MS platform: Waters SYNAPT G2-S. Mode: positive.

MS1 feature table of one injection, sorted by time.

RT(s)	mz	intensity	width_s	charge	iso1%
598	738.4616	1.3e4	67	-	-
598	737.4680	1.1e4	77	2	64
598	778.4938	9.2e3	109	-	-
598	818.5109	8.3e3	34	-	-
598	765.0745	6.9e3	29	-	-
598	770.4752	6.3e3	26	2	82
598	769.9918	6.0e3	68	-	-
598	689.9288	5.6e3	55	-	-
598	719.6031	4.6e3	29	-	-
598	690.0931	4.1e3	17	-	-
602	749.4741	1.3e4	60	-	-
602	785.4898	1.3e4	51	-	-
602	714.4428	1.1e4	35	-	-
602	776.4918	1.1e4	51	-	-
602	671.4159	9.4e3	67	-	-
602	775.4952	8.9e3	55	-	-
602	707.2665	8.4e3	39	-	-
602	823.5232	8.4e3	24	-	-
602	791.5088	7.8e3	38	-	-
602	787.4902	7.5e3	30	-	-
602	725.4584	7.2e3	38	-	-
602	689.4424	7.0e3	26	-	-
602	745.4834	6.5e3	50	-	-
602	785.6862	6.5e3	33	-	-
602	704.4338	6.3e3	16	-	-
602	806.5101	6.2e3	42	-	-
602	733.4760	6.0e3	94	-	-
602	720.9516	5.2e3	17	-	-
602	836.5267	4.8e3	59	-	-
607	800.5087	9.2e3	54	-	-
607	691.4338	9.0e3	34	-	-
607	779.4821	8.6e3	26	-	-
607	720.8509	7.4e3	34	-	-
607	728.6645	7.3e3	34	-	-
607	803.5080	7.0e3	30	-	-
607	759.0708	7.0e3	26	-	-
607	748.4868	6.8e3	29	-	-
607	763.9812	6.8e3	51	-	-
607	721.2466	6.4e3	17	-	-
607	784.4904	5.9e3	26	-	-
607	676.4183	5.8e3	29	-	-
607	750.2658	5.7e3	26	-	-
607	685.0896	5.5e3	24	-	-
607	732.8547	5.3e3	34	-	-
607	754.9749	5.1e3	16	-	-
607	693.9393	4.9e3	67	-	-
607	699.5985	4.9e3	55	-	-
607	716.6084	4.6e3	58	-	-
607	627.3926	3.9e3	29	-	-
610	718.4553	6.9e3	38	-	-
610	846.5359	6.7e3	17	-	-
610	817.5101	6.4e3	80	-	-
610	748.2934	6.0e3	16	-	-
610	716.7780	5.2e3	38	-	-
610	724.2771	4.6e3	50	-	-
610	757.8845	4.3e3	47	-	-
614	752.4705	6.9e3	50	-	-
614	762.4916	6.8e3	54	-	-
619	770.4879	6.4e3	55	-	-
619	723.8535	6.3e3	33	-	-
619	760.8856	5.6e3	22	-	-
619	748.4775	5.6e3	63	-	-
619	730.4740	5.3e3	38	-	-
619	685.4413	5.1e3	26	-	-
619	811.9064	4.3e3	26	-	-
619	731.6715	4.0e3	46	-	-
623	773.6761	6.4e3	26	-	-
623	723.6550	6.0e3	29	-	-
623	702.4491	6.0e3	37	-	-
623	743.4764	5.1e3	70	-	-
623	672.9154	4.9e3	29	-	-
623	761.8767	4.9e3	21	-	-
623	704.4580	4.7e3	41	-	-
623	715.0489	4.5e3	29	-	-
623	802.5006	4.5e3	71	-	-
623	739.2895	4.2e3	22	-	-
623	768.3036	3.8e3	41	-	-
623	765.9913	3.4e3	55	-	-
623	717.9536	3.4e3	33	3	112
623	709.2764	3.2e3	55	-	-
627	714.4466	6.7e3	34	-	-
627	701.4457	5.4e3	58	-	-
627	647.4067	5.3e3	21	-	-
627	776.6807	5.2e3	21	-	-
627	719.4457	4.9e3	74	-	-
627	763.4928	4.6e3	58	-	-
627	823.5118	4.4e3	29	-	-
627	676.4282	3.6e3	70	-	-
627	670.4310	3.4e3	67	-	-
627	725.9611	3.3e3	26	-	-
631	773.4933	7.2e3	50	-	-
631	770.4752	6.7e3	24	-	-
631	784.5003	6.1e3	29	-	-
631	776.4830	5.4e3	50	-	-
631	704.2682	5.1e3	17	2	76
631	756.0705	5.0e3	21	-	-
631	735.2631	4.9e3	34	-	-
631	726.8526	4.9e3	24	-	-
631	759.4899	4.8e3	29	-	-
631	773.2868	4.3e3	16	-	-
